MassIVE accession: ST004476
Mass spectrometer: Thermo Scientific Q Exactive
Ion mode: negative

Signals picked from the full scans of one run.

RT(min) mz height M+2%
3.47 130.040 2.3e5 -
3.47 118.993 1.8e5 -
3.47 140.963 9.5e4 -
3.47 171.027 6.6e4 -
3.48 123.989 3.8e5 -
3.48 155.010 1.8e5 -
3.48 156.965 4.9e4 -
3.48 187.109 4.7e4 -
3.48 147.093 4.7e4 -
3.49 111.020 2.8e5 -
3.49 135.045 1.5e5 -
3.49 103.005 8.3e4 -
3.49 105.955 7.7e4 -
3.49 304.085 5.0e4 -
3.51 89.051 2.2e5 -
3.51 122.025 1.0e5 -
3.52 143.991 2.7e5 -
3.52 119.077 2.0e5 -
3.52 211.946 1.7e5 -
3.52 166.016 1.2e5 -
3.52 141.071 9.8e4 -
3.52 106.024 7.3e4 -
3.52 190.859 4.9e4 -
3.53 148.906 6.8e4 -
3.54 632.301 4.8e4 -
3.55 99.009 2.5e5 -
3.56 210.950 1.5e5 -
3.57 89.052 1.1e5 -
3.57 82.041 5.5e4 -
3.58 187.861 4.3e5 -
3.58 87.020 1.0e5 -
3.58 113.061 7.2e4 -
3.58 183.102 6.9e4 -
3.58 119.061 5.1e4 -
3.59 130.135 4.9e5 -
3.59 182.989 7.3e4 -
3.59 225.911 6.1e4 -
3.59 140.025 5.1e4 -
3.59 232.975 4.7e4 -
3.60 252.036 8.2e4 -
3.60 100.946 7.6e4 -
3.60 170.081 6.2e4 -
3.60 149.061 6.2e4 -
3.60 180.923 5.6e4 -
3.60 271.228 5.3e4 -
3.60 227.165 5.2e4 -
3.60 377.123 5.0e4 -
3.61 135.045 1.6e5 -
3.61 148.952 1.2e5 -
3.61 159.879 8.8e4 -
3.61 266.187 8.3e4 -
3.61 174.017 7.7e4 -
3.61 215.015 5.7e4 -
3.61 346.260 5.0e4 -
3.62 306.049 2.3e5 -
3.62 215.051 7.6e4 -
3.62 107.994 7.3e4 -
3.62 188.046 7.0e4 -
3.62 159.939 4.7e4 -
3.63 155.071 8.1e4 -
3.64 166.064 6.0e4 -
3.65 156.912 1.1e5 -
3.65 70.004 5.4e4 -
3.66 351.102 5.0e4 -
3.67 122.033 2.5e5 -
3.67 96.962 9.2e4 -
3.68 307.112 2.0e5 -
3.68 88.040 1.3e5 -
3.68 108.046 1.2e5 -
3.68 110.036 6.1e4 -
3.69 76.012 5.0e4 -
3.70 322.077 3.9e5 -
3.70 303.081 2.6e5 -
3.70 165.020 1.2e5 -
3.70 321.080 9.8e4 -
3.70 307.095 6.2e4 -
3.71 146.082 2.8e5 -
3.71 437.214 2.4e5 -
3.71 385.073 1.6e5 -
3.71 300.106 1.5e5 -
3.71 106.986 1.1e5 -
3.71 364.124 1.1e5 -
3.71 169.087 1.1e5 -
3.71 282.096 7.1e4 -
3.71 219.100 5.0e4 -
3.72 143.071 2.3e5 -
3.72 276.062 1.3e5 -
3.72 244.100 1.2e5 -
3.72 427.119 6.1e4 -
3.72 85.974 5.5e4 -
3.72 273.134 5.0e4 -
3.72 141.056 4.7e4 -
3.73 199.097 6.3e4 -
3.73 307.078 5.8e4 -
3.75 190.108 1.5e5 -
3.75 242.078 1.3e5 -
3.75 216.880 1.1e5 -
3.75 174.992 8.9e4 -
3.75 218.208 8.9e4 -
3.76 245.894 2.1e5 -
